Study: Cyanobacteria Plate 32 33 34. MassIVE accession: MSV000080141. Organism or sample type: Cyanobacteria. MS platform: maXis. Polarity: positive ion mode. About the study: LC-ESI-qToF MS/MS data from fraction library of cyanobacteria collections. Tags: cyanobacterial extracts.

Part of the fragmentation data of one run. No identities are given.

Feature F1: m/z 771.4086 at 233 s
437.193 999
438.196 331
357.205 104
439.203 80
119.088 66
359.218 60
416.215 44
355.192 39
241.119 36

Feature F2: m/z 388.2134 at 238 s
388.212 999
173.078 184
216.141 128
187.111 115
271.189 86
301.213 84
199.095 77
386.250 68
195.135 55
91.055 48

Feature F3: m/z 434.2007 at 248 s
434.198 999
217.103 344
261.077 113
223.149 84
432.234 76
116.054 75
143.084 69
215.090 65
218.106 56
357.199 56
262.080 55
199.096 54
171.057 48

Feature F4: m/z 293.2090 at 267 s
293.209 999
275.198 150
276.204 47
107.084 42

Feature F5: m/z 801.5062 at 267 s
801.509 999
511.279 115
512.285 105
757.490 71
640.435 55
310.176 51

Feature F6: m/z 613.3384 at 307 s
613.338 999
497.268 30
383.205 20
342.239 19
369.196 16

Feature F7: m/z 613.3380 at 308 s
613.338 999
497.271 29
367.183 15
115.076 14
383.203 9
571.286 9
368.201 9
109.100 9
269.135 9

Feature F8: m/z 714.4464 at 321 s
714.444 999
710.488 108
341.210 88
397.240 74
711.397 55
712.433 49
209.088 41

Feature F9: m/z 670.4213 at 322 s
670.420 999
667.481 62
161.095 32
353.302 32
668.314 26
666.468 22
343.218 21
593.271 20
131.085 19

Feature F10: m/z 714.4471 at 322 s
714.445 999
425.245 213
340.199 146

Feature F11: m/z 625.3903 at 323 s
625.393 999
622.027 297
623.037 74
477.988 54
266.208 30
475.997 26
623.304 26
540.053 26
190.130 26
287.149 25
622.431 25
199.091 24
413.973 24
563.351 22

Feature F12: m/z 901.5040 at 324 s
901.504 999
197.139 28

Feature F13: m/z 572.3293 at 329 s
559.385 999
572.329 887
233.189 434
121.065 375
447.260 342
301.150 173
471.327 165
135.080 161
515.352 158
165.090 155
415.221 152
147.083 142
277.220 130
289.140 125

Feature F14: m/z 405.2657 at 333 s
405.264 999
293.136 74
171.063 23
127.037 16
155.068 14
294.140 13
142.061 12
199.092 9
333.167 8
292.129 6

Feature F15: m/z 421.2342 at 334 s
421.236 999
233.130 182
242.140 103
121.066 80
309.099 49
315.170 49
228.125 49

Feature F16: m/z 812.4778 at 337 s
812.477 999
693.414 72
694.423 47
750.484 45
691.377 44
795.475 42
194.118 41
405.258 41
387.223 35
690.361 31
432.281 29
791.497 27
440.257 24

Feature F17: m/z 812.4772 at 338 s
812.477 999
693.417 99
694.424 61
588.347 58
750.490 51
405.256 50
690.367 41
791.495 38
794.455 34
209.128 33
361.231 31

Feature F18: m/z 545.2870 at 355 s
545.287 999
171.062 73
127.038 72
111.039 68
215.087 61
199.091 57
186.084 37
349.157 35
188.068 35

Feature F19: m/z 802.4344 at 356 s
802.435 999
362.243 128
480.309 88
311.198 81
343.221 69
699.404 67
425.182 62
781.456 61
400.219 61
459.230 55

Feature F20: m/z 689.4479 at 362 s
689.444 999
687.427 732
507.275 237
574.346 180
311.196 171
212.133 168
135.079 146
223.130 146
297.219 131
477.301 130
194.119 127
228.159 119
478.338 105
170.118 103

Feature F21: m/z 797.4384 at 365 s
797.438 999
502.277 92
795.541 67
781.450 48
780.461 38

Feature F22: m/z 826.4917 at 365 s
826.491 999
764.512 78
707.444 63
401.235 54
704.382 38
783.475 38
708.431 36
725.447 34
612.347 33
764.473 32
782.455 31
808.466 30

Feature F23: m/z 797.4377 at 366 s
797.437 999
502.283 178
795.542 138
375.186 127
149.060 64
233.151 55

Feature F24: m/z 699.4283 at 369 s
699.429 999
586.343 679
587.348 302
220.092 125
276.157 66
387.182 66
389.232 66
489.290 52
476.237 52
221.095 47
588.352 44
359.156 42
154.084 42
655.458 41

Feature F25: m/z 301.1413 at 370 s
301.141 999
133.100 126
285.220 119
105.071 116
281.048 107
91.056 100
185.108 92
299.062 90
107.084 85
283.033 85
299.200 82
142.073 80
162.971 80
175.148 80

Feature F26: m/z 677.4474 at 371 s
677.449 999
198.112 217
180.101 160
214.143 156
311.198 120
109.099 105
283.202 94
170.115 87
226.176 87
236.165 76
199.116 70
367.254 67
442.296 62
675.402 61

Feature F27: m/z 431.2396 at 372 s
431.242 999
429.314 50

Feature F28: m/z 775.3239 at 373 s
775.324 999
664.238 307
662.244 281
423.263 198
296.164 185
663.246 130
268.172 116
179.110 105
665.235 86
424.259 79
311.189 76
756.344 75
352.060 64
773.401 62

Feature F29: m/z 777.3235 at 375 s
777.323 999
775.325 679
664.241 347
662.241 330
663.245 162
665.242 126
135.081 64
268.170 64
423.263 57
296.164 56
677.262 48
424.264 42
354.048 41
567.181 40

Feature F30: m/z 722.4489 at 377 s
612.358 999
115.076 469
703.464 355
613.362 345
571.346 236
234.109 223
687.416 222
194.113 195
343.214 193
288.155 174
229.144 164
211.137 144
228.159 144
572.354 136
